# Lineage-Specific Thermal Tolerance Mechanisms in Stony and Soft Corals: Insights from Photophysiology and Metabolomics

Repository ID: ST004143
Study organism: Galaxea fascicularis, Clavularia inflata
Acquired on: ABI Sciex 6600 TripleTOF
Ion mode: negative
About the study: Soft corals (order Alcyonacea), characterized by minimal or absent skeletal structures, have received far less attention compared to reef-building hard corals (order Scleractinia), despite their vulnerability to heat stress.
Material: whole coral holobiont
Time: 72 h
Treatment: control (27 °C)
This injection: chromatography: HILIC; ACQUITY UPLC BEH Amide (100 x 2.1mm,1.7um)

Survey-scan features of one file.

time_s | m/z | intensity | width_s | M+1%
4 | 114.010 | 1.2e6 | 3 | -
6 | 103.015 | 1.3e7 | 5 | -
7 | 93.009 | 8.8e6 | 5 | -
9 | 100.999 | 1.0e7 | 5 | -
9 | 99.020 | 8.2e6 | 5 | -
10 | 94.981 | 3.6e6 | 15 | -
11 | 93.009 | 1.0e7 | 4 | -
15 | 93.009 | 1.0e7 | 6 | -
15 | 106.041 | 9.2e6 | 11 | -
16 | 100.999 | 9.5e6 | 6 | -
16 | 99.020 | 8.4e6 | 6 | -
16 | 85.008 | 7.8e5 | 13 | -
18 | 91.030 | 9.6e6 | 10 | -
18 | 116.025 | 7.6e6 | 9 | -
18 | 112.015 | 3.0e6 | 7 | -
18 | 85.008 | 7.7e5 | 5 | -
18 | 99.020 | 8.0e6 | 5 | -
19 | 93.009 | 1.0e7 | 6 | -
19 | 122.000 | 6.4e6 | 15 | -
20 | 116.923 | 1.3e7 | 3 | -
20 | 413.396 | 1.2e7 | 3 | -
20 | 456.072 | 1.2e7 | 3 | -
20 | 349.905 | 1.0e7 | 3 | -
20 | 457.070 | 1.0e7 | 3 | -
20 | 763.194 | 9.5e6 | 3 | -
20 | 459.045 | 9.0e6 | 3 | 33
20 | 416.391 | 8.8e6 | 3 | -
20 | 458.047 | 7.6e6 | 3 | 55
20 | 395.903 | 6.8e6 | 2 | -
20 | 403.003 | 6.8e6 | 3 | -
20 | 455.073 | 5.8e6 | 3 | -
20 | 460.044 | 5.3e6 | 3 | -
20 | 480.037 | 4.7e6 | 3 | -
20 | 510.015 | 4.1e6 | 3 | -
20 | 769.185 | 3.6e6 | 3 | -
20 | 431.882 | 3.5e6 | 3 | -
20 | 412.398 | 3.4e6 | 3 | -
20 | 82.030 | 3.2e6 | 8 | -
20 | 457.049 | 3.0e6 | 3 | -
20 | 87.009 | 2.6e6 | 7 | -
20 | 284.066 | 1.1e7 | 3 | -
20 | 284.568 | 1.8e6 | 3 | -
21 | 397.116 | 7.2e6 | 3 | -
21 | 504.162 | 6.0e6 | 3 | -
22 | 379.115 | 1.3e7 | 3 | -
22 | 279.062 | 1.2e7 | 3 | -
22 | 332.223 | 1.1e7 | 3 | -
22 | 438.104 | 1.0e7 | 3 | -
22 | 494.142 | 1.0e7 | 3 | -
22 | 236.070 | 1.0e7 | 3 | -
22 | 508.158 | 9.8e6 | 3 | -
22 | 343.105 | 8.7e6 | 3 | -
22 | 466.136 | 8.7e6 | 3 | -
22 | 123.009 | 7.6e6 | 3 | -
22 | 335.089 | 7.6e6 | 3 | -
22 | 109.004 | 7.3e6 | 12 | -
22 | 248.973 | 6.0e6 | 3 | -
22 | 381.218 | 5.9e6 | 3 | -
22 | 329.078 | 4.8e6 | 3 | -
22 | 527.178 | 4.0e6 | 3 | -
22 | 526.168 | 4.0e6 | 3 | -
22 | 288.063 | 3.6e6 | 3 | -
22 | 297.085 | 2.0e6 | 3 | -
22 | 320.078 | 1.2e7 | 3 | -
22 | 348.083 | 1.1e7 | 3 | -
22 | 373.104 | 1.1e7 | 3 | -
22 | 390.131 | 1.1e7 | 3 | -
22 | 202.014 | 1.0e7 | 2 | -
22 | 563.200 | 1.0e7 | 3 | -
22 | 286.181 | 1.0e7 | 4 | -
22 | 441.152 | 9.9e6 | 3 | -
22 | 370.115 | 9.4e6 | 2 | -
22 | 296.088 | 9.4e6 | 3 | -
22 | 464.168 | 8.5e6 | 3 | -
22 | 187.025 | 7.3e6 | 3 | -
22 | 492.163 | 7.0e6 | 5 | -
22 | 195.020 | 6.7e6 | 3 | -
22 | 617.211 | 6.5e6 | 3 | -
22 | 472.136 | 6.5e6 | 3 | -
22 | 173.046 | 6.3e6 | 5 | -
22 | 181.051 | 5.4e6 | 4 | -
22 | 205.026 | 5.3e6 | 4 | -
22 | 516.163 | 5.0e6 | 5 | -
22 | 359.088 | 5.0e6 | 3 | -
22 | 157.026 | 4.4e6 | 4 | -
22 | 251.067 | 4.0e6 | 4 | -
22 | 470.156 | 3.9e6 | 4 | -
22 | 597.184 | 3.8e6 | 3 | -
23 | 409.125 | 1.2e7 | 3 | -
23 | 691.247 | 1.1e7 | 3 | -
23 | 142.051 | 1.1e7 | 3 | -
23 | 677.232 | 1.0e7 | 3 | -
23 | 545.189 | 9.9e6 | 3 | -
23 | 730.258 | 9.9e6 | 3 | -
23 | 159.020 | 9.6e6 | 5 | -
23 | 716.243 | 9.0e6 | 3 | -
23 | 348.120 | 7.7e6 | 3 | -
23 | 520.157 | 6.7e6 | 4 | 40
23 | 532.158 | 6.3e6 | 3 | -
23 | 316.094 | 5.6e6 | 3 | -
23 | 382.116 | 5.3e6 | 5 | -
23 | 303.062 | 5.2e6 | 3 | -
23 | 446.121 | 4.7e6 | 5 | -
23 | 375.120 | 2.8e6 | 3 | -
23 | 322.094 | 2.7e6 | 8 | -
23 | 261.080 | 2.5e6 | 3 | -
24 | 428.120 | 1.3e7 | 2 | -
24 | 163.015 | 1.2e7 | 3 | -
24 | 334.105 | 1.1e7 | 3 | -
24 | 164.084 | 1.1e7 | 3 | -
24 | 292.172 | 1.0e7 | 3 | -
24 | 218.119 | 8.9e6 | 2 | -
24 | 448.136 | 8.0e6 | 3 | -
24 | 467.131 | 7.6e6 | 3 | -
24 | 314.213 | 5.9e6 | 3 | -
24 | 137.012 | 5.5e6 | 3 | -
24 | 559.169 | 4.6e6 | 3 | -
24 | 309.073 | 1.1e7 | 5 | -
24 | 465.305 | 1.1e7 | 3 | -
24 | 115.030 | 1.1e7 | 4 | -
24 | 552.184 | 1.1e7 | 4 | -
24 | 235.101 | 9.9e6 | 2 | -
24 | 473.156 | 9.4e6 | 3 | -
24 | 566.199 | 9.3e6 | 5 | -
24 | 481.146 | 8.4e6 | 3 | -
24 | 330.110 | 7.3e6 | 3 | -
24 | 407.110 | 6.9e6 | 4 | -
24 | 254.094 | 5.9e6 | 3 | -
24 | 168.030 | 5.1e6 | 5 | -
24 | 261.052 | 5.1e6 | 4 | -
24 | 630.078 | 4.9e6 | 3 | -
24 | 491.178 | 4.4e6 | 4 | -
24 | 143.025 | 3.9e6 | 4 | -
24 | 367.231 | 3.8e6 | 3 | -
24 | 544.255 | 3.5e6 | 5 | -
24 | 271.072 | 2.9e6 | 4 | -
24 | 344.125 | 2.2e6 | 3 | -
25 | 175.051 | 1.3e7 | 3 | -
25 | 216.981 | 1.1e7 | 5 | -
25 | 353.200 | 9.2e6 | 3 | -
25 | 367.115 | 8.8e6 | 5 | -
25 | 173.036 | 7.1e6 | 3 | -
25 | 256.109 | 6.3e6 | 4 | -
25 | 187.051 | 5.3e6 | 5 | -
25 | 229.098 | 5.2e6 | 3 | -
25 | 159.981 | 4.4e6 | 3 | -
25 | 305.078 | 3.8e6 | 6 | -
25 | 134.025 | 3.7e6 | 6 | -
25 | 573.184 | 3.5e6 | 4 | -
25 | 190.065 | 2.3e6 | 3 | -
26 | 578.200 | 1.3e7 | 3 | -
26 | 249.052 | 1.2e7 | 9 | -
26 | 240.051 | 1.2e7 | 4 | -
26 | 84.009 | 1.1e7 | 5 | -
26 | 591.195 | 1.0e7 | 5 | -
26 | 393.094 | 9.4e6 | 5 | -
26 | 605.210 | 9.2e6 | 5 | -
26 | 252.088 | 8.7e6 | 5 | -
26 | 82.006 | 7.7e6 | 5 | -
26 | 250.124 | 6.7e6 | 4 | -
26 | 198.077 | 6.4e6 | 4 | -
26 | 230.997 | 6.2e6 | 4 | -
26 | 90.035 | 4.8e6 | 5 | -
26 | 244.109 | 4.3e6 | 3 | -
26 | 183.031 | 3.3e6 | 6 | -
26 | 273.088 | 3.0e6 | 11 | -
26 | 160.004 | 2.6e6 | 4 | -
26 | 309.109 | 2.3e6 | 5 | -
26 | 220.061 | 1.3e7 | 5 | 17
26 | 110.001 | 1.1e7 | 7 | -
26 | 308.126 | 8.3e6 | 5 | -
26 | 80.965 | 6.8e6 | 4 | -
26 | 125.024 | 6.5e6 | 5 | -
26 | 113.037 | 4.9e6 | 5 | -
26 | 106.030 | 4.6e6 | 7 | -
26 | 229.062 | 4.6e6 | 3 | -
26 | 475.346 | 4.0e6 | 4 | -
26 | 265.119 | 3.6e6 | 4 | -
26 | 319.057 | 2.7e6 | 5 | -
26 | 647.184 | 2.4e6 | 3 | -
26 | 148.040 | 2.2e6 | 5 | -
27 | 236.068 | 1.2e7 | 4 | -
27 | 183.012 | 1.1e7 | 3 | -
27 | 105.046 | 9.9e6 | 3 | -
27 | 131.025 | 9.8e6 | 2 | -
27 | 416.182 | 9.6e6 | 3 | -
27 | 261.088 | 9.4e6 | 6 | -
27 | 337.185 | 6.2e6 | 3 | -
27 | 248.093 | 5.7e6 | 4 | -
27 | 285.019 | 4.1e6 | 3 | -
27 | 442.154 | 2.3e6 | 5 | -
27 | 198.006 | 2.0e6 | 5 | -
27 | 266.087 | 1.6e6 | 3 | -
28 | 303.099 | 9.8e6 | 4 | -
28 | 493.299 | 6.5e6 | 3 | -
28 | 507.315 | 5.4e6 | 5 | -
28 | 80.014 | 5.0e6 | 10 | -
28 | 206.070 | 4.1e6 | 5 | -
28 | 163.040 | 3.7e6 | 5 | -
28 | 467.167 | 2.9e6 | 3 | -
28 | 323.169 | 1.3e7 | 3 | -
28 | 453.151 | 1.3e7 | 4 | -
28 | 439.136 | 1.1e7 | 4 | -
28 | 383.073 | 1.0e7 | 5 | -
28 | 309.153 | 1.0e7 | 3 | -
28 | 121.017 | 9.9e6 | 3 | -
28 | 199.061 | 9.3e6 | 3 | -
28 | 423.013 | 9.1e6 | 6 | 24
28 | 192.067 | 8.3e6 | 5 | -
28 | 97.029 | 8.1e6 | 4 | -
28 | 417.162 | 7.3e6 | 3 | -
28 | 314.213 | 6.4e6 | 3 | -
28 | 169.014 | 5.4e6 | 4 | -
28 | 217.098 | 5.2e6 | 4 | -
28 | 392.146 | 5.1e6 | 4 | -
28 | 162.020 | 4.9e6 | 4 | -
28 | 473.168 | 4.3e6 | 3 | -
28 | 419.108 | 3.4e6 | 5 | -
28 | 76.019 | 3.3e6 | 3 | -
28 | 109.029 | 3.2e6 | 6 | -
29 | 563.200 | 1.3e7 | 4 | 30
29 | 480.163 | 1.1e7 | 3 | -
29 | 455.255 | 1.1e7 | 4 | -
29 | 209.075 | 9.6e6 | 3 | -
29 | 274.003 | 8.0e6 | 4 | -
29 | 271.039 | 6.2e6 | 3 | -
29 | 505.158 | 6.1e6 | 4 | -
29 | 185.046 | 5.2e6 | 3 | -
30 | 466.147 | 1.2e7 | 3 | -
30 | 874.300 | 1.1e7 | 3 | -
30 | 196.011 | 6.9e6 | 3 | -
30 | 415.260 | 5.8e6 | 3 | -
30 | 94.030 | 5.2e6 | 7 | -
30 | 287.114 | 5.0e6 | 3 | -
30 | 141.019 | 4.7e6 | 2 | -
30 | 275.169 | 4.4e6 | 3 | -
30 | 129.056 | 1.3e7 | 3 | -
30 | 549.184 | 1.2e7 | 3 | -
30 | 193.062 | 1.2e7 | 5 | -
30 | 266.067 | 1.1e7 | 3 | -
30 | 362.136 | 1.0e7 | 3 | -
30 | 764.274 | 9.9e6 | 4 | -
30 | 346.202 | 5.5e6 | 5 | -
30 | 91.030 | 5.0e6 | 5 | -
30 | 82.961 | 4.1e6 | 4 | -
30 | 362.197 | 3.8e6 | 7 | -
30 | 364.213 | 3.6e6 | 3 | -
30 | 200.057 | 2.8e6 | 4 | -
31 | 184.052 | 1.3e7 | 3 | -
31 | 196.062 | 1.2e7 | 4 | -
31 | 210.077 | 1.0e7 | 6 | -
31 | 419.123 | 9.5e6 | 5 | -
31 | 173.036 | 8.8e6 | 8 | -
31 | 208.049 | 8.7e6 | 3 | -
31 | 133.999 | 8.0e6 | 5 | -
31 | 411.113 | 7.5e6 | 2 | -
31 | 663.253 | 7.2e6 | 3 | -
31 | 322.104 | 7.2e6 | 16 | -
31 | 109.017 | 7.0e6 | 3 | -
31 | 552.220 | 6.8e6 | 3 | -
31 | 447.152 | 6.5e6 | 5 | -
31 | 677.268 | 6.5e6 | 3 | -
31 | 538.205 | 6.5e6 | 3 | -
31 | 157.041 | 3.8e6 | 8 | -
31 | 113.024 | 3.1e6 | 6 | -
31 | 328.228 | 3.0e6 | 5 | -
31 | 208.025 | 2.8e6 | 3 | -
32 | 252.051 | 1.3e7 | 4 | -
32 | 178.051 | 1.2e7 | 6 | -
32 | 244.073 | 1.1e7 | 4 | -
32 | 130.051 | 1.1e7 | 3 | -
32 | 298.093 | 1.0e7 | 5 | -
32 | 248.068 | 9.8e6 | 3 | -
32 | 255.099 | 9.4e6 | 3 | -
32 | 277.083 | 8.2e6 | 7 | -
32 | 276.099 | 4.2e6 | 5 | -
32 | 304.094 | 3.0e6 | 7 | -
32 | 98.956 | 1.2e7 | 4 | -
32 | 125.991 | 1.1e7 | 3 | -
32 | 79.957 | 9.3e6 | 4 | -
32 | 231.078 | 7.0e6 | 3 | -
32 | 545.156 | 5.3e6 | 5 | -
32 | 255.062 | 5.1e6 | 8 | -
32 | 221.033 | 4.9e6 | 5 | -
32 | 330.110 | 4.3e6 | 3 | -
32 | 143.035 | 4.0e6 | 3 | -
32 | 178.015 | 3.5e6 | 4 | -
32 | 205.026 | 2.4e6 | 7 | -
33 | 643.288 | 1.1e7 | 3 | -
33 | 141.067 | 1.1e7 | 3 | -
33 | 155.046 | 1.0e7 | 2 | -
33 | 204.078 | 9.1e6 | 3 | -
33 | 99.009 | 8.2e6 | 7 | -
33 | 639.228 | 8.0e6 | 5 | -
33 | 348.120 | 6.6e6 | 3 | -
33 | 603.196 | 6.2e6 | 4 | -
33 | 204.067 | 5.7e6 | 7 | -
33 | 240.088 | 5.3e6 | 3 | -
33 | 366.094 | 5.2e6 | 3 | -
33 | 318.110 | 5.0e6 | 7 | -
33 | 137.036 | 4.9e6 | 13 | -
33 | 159.056 | 4.7e6 | 3 | -
33 | 251.067 | 4.7e6 | 8 | -
33 | 259.057 | 4.4e6 | 3 | -
33 | 331.150 | 4.1e6 | 5 | -
33 | 227.031 | 4.0e6 | 9 | -
33 | 374.136 | 3.8e6 | 3 | -
34 | 363.120 | 1.3e7 | 5 | -
34 | 401.245 | 1.2e7 | 3 | 27
34 | 175.051 | 1.2e7 | 5 | -
34 | 635.221 | 1.2e7 | 3 | -
34 | 155.002 | 1.1e7 | 3 | -
34 | 217.062 | 1.0e7 | 5 | -
34 | 87.009 | 9.9e6 | 5 | -
34 | 499.158 | 9.5e6 | 2 | -
34 | 434.157 | 9.4e6 | 3 | -
34 | 487.148 | 7.9e6 | 3 | -
34 | 614.261 | 7.6e6 | 3 | -
34 | 497.266 | 6.9e6 | 4 | -
34 | 183.041 | 6.4e6 | 6 | -
34 | 171.042 | 6.2e6 | 3 | -
34 | 164.035 | 5.3e6 | 7 | -
34 | 220.049 | 4.6e6 | 3 | -
34 | 100.934 | 4.4e6 | 5 | -
34 | 245.030 | 4.0e6 | 3 | -
34 | 289.083 | 3.3e6 | 3 | -
34 | 260.077 | 3.0e6 | 8 | -
34 | 220.062 | 1.4e7 | 6 | -
34 | 349.104 | 1.1e7 | 3 | -
34 | 713.304 | 1.1e7 | 3 | -
34 | 236.057 | 1.1e7 | 4 | -
34 | 518.240 | 1.0e7 | 3 | -
34 | 210.041 | 9.5e6 | 4 | -
34 | 577.179 | 8.4e6 | 3 | -
34 | 112.972 | 7.4e6 | 3 | -
34 | 253.072 | 7.2e6 | 3 | -
34 | 151.015 | 7.1e6 | 7 | -
34 | 697.298 | 6.5e6 | 3 | -
34 | 219.041 | 6.4e6 | 6 | -
34 | 190.051 | 6.0e6 | 3 | -
34 | 203.046 | 5.9e6 | 5 | -
34 | 549.246 | 5.2e6 | 3 | -
34 | 128.035 | 4.6e6 | 5 | -
34 | 352.071 | 4.5e6 | 3 | -
34 | 316.058 | 4.1e6 | 4 | -
34 | 174.056 | 3.7e6 | 5 | -
34 | 258.098 | 3.5e6 | 10 | -
34 | 544.256 | 3.4e6 | 3 | -
35 | 208.062 | 1.3e7 | 4 | -
35 | 276.063 | 1.1e7 | 3 | -
35 | 263.067 | 1.0e7 | 3 | -
35 | 249.153 | 9.8e6 | 3 | -
35 | 197.057 | 9.2e6 | 4 | -
35 | 427.136 | 9.0e6 | 3 | -
35 | 452.131 | 8.4e6 | 7 | -
35 | 282.099 | 7.6e6 | 5 | -
35 | 334.104 | 7.0e6 | 5 | -
35 | 161.036 | 6.9e6 | 5 | -
35 | 199.073 | 6.8e6 | 5 | -
35 | 309.110 | 6.8e6 | 5 | -
35 | 218.094 | 6.3e6 | 3 | -
35 | 514.245 | 6.3e6 | 3 | -
35 | 296.089 | 6.2e6 | 5 | -
35 | 374.100 | 6.0e6 | 3 | -
35 | 207.078 | 5.9e6 | 3 | -
35 | 239.031 | 5.4e6 | 5 | -
35 | 413.120 | 5.4e6 | 7 | -
35 | 351.083 | 5.0e6 | 9 | -
35 | 176.035 | 4.6e6 | 7 | -
35 | 150.020 | 4.5e6 | 7 | -
35 | 225.052 | 4.3e6 | 11 | -
35 | 290.078 | 4.3e6 | 5 | -
35 | 271.073 | 4.2e6 | 7 | -
35 | 162.020 | 3.9e6 | 5 | -
35 | 335.089 | 3.4e6 | 9 | -
35 | 148.040 | 3.2e6 | 3 | -
35 | 117.046 | 2.8e6 | 3 | -
35 | 199.025 | 2.8e6 | 6 | -
36 | 252.099 | 1.2e7 | 3 | -
36 | 256.083 | 1.1e7 | 5 | -
36 | 238.083 | 8.3e6 | 3 | -
36 | 296.097 | 6.9e6 | 5 | -
36 | 232.062 | 6.8e6 | 5 | -
36 | 455.175 | 6.5e6 | 5 | -
36 | 195.078 | 6.2e6 | 8 | -
36 | 248.093 | 5.7e6 | 3 | -
36 | 511.157 | 5.7e6 | 3 | -
36 | 406.126 | 5.5e6 | 7 | -
36 | 134.025 | 5.3e6 | 7 | -
36 | 188.047 | 5.1e6 | 10 | -
36 | 168.067 | 4.5e6 | 6 | -
36 | 547.205 | 4.0e6 | 6 | -
36 | 135.031 | 3.9e6 | 6 | -
36 | 259.072 | 2.8e6 | 4 | -
36 | 214.062 | 2.5e6 | 9 | -
36 | 528.310 | 1.1e7 | 3 | -
36 | 558.235 | 8.4e6 | 5 | -
36 | 223.061 | 6.2e6 | 3 | -
36 | 668.368 | 6.1e6 | 3 | -
36 | 803.573 | 5.9e6 | 3 | -
